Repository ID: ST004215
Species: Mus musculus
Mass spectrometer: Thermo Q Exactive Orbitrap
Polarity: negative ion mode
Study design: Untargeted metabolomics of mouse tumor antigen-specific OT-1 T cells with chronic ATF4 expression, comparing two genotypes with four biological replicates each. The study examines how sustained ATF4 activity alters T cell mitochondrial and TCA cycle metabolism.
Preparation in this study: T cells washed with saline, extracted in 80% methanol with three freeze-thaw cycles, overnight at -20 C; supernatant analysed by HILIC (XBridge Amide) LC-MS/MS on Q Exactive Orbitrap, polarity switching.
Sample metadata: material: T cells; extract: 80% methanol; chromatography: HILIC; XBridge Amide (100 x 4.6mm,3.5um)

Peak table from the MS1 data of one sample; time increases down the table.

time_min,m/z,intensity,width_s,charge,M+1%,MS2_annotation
7.06,187.0419,2.3e7,10,1,6,
7.06,90.0278,1.3e7,12,1,1,
7.06,125.0010,6.1e6,10,1,3,
7.06,186.0455,5.8e6,10,1,2,
7.06,179.0561,3.0e6,7,1,6,
7.06,89.0274,2.4e6,8,1,6,
7.06,89.0220,2.1e6,8,-,-,
7.06,217.0117,1.3e6,7,-,-,
7.06,89.0023,1.3e6,10,-,-,
7.06,89.0476,1.2e6,7,-,-,
7.06,89.0281,1.2e6,12,1,12,
7.06,201.0380,1.0e6,7,-,-,
7.06,88.9366,9.3e5,10,-,-,
7.06,197.8078,9.1e5,12,-,-,
7.06,171.0275,8.5e5,14,1,5,
7.06,221.0121,8.3e5,8,-,-,
7.06,162.9569,7.8e5,10,-,-,
7.06,195.8107,7.5e5,10,-,-,
7.06,89.0205,6.9e5,8,-,-,
7.06,293.0332,6.7e5,7,-,-,
7.06,146.9830,6.6e5,10,-,-,
7.06,89.0290,4.8e5,10,-,-,
7.09,89.0246,3.9e8,7,1,0,
7.09,87.0090,1.1e6,26,-,-,
7.14,89.0247,1.7e8,7,-,-,
7.14,130.0510,2.9e6,7,1,4,
7.20,103.0400,6.3e5,306,-,-,C4H7O3-
7.23,218.1033,6.2e6,9,1,9,pantothenic acid; C9H17NO5 [M-H]-
7.23,254.0800,1.5e6,9,1,8,
7.26,116.0356,1.1e6,12,-,-,
7.34,146.0458,4.8e5,10,-,-,
7.37,60.0170,1.8e6,22,-,-,
7.40,119.0349,6.2e6,43,-,-,
7.40,160.0615,1.0e6,9,1,7,
7.43,75.0089,1.2e6,14,-,-,
7.46,89.0246,6.1e7,15,-,-,
7.46,164.0717,4.2e6,330,1,9,C9H11NO2 [M-H]-
7.46,87.0090,1.0e6,36,-,-,
7.46,130.0511,7.4e5,14,-,-,
7.49,92.0345,4.9e5,34,-,-,
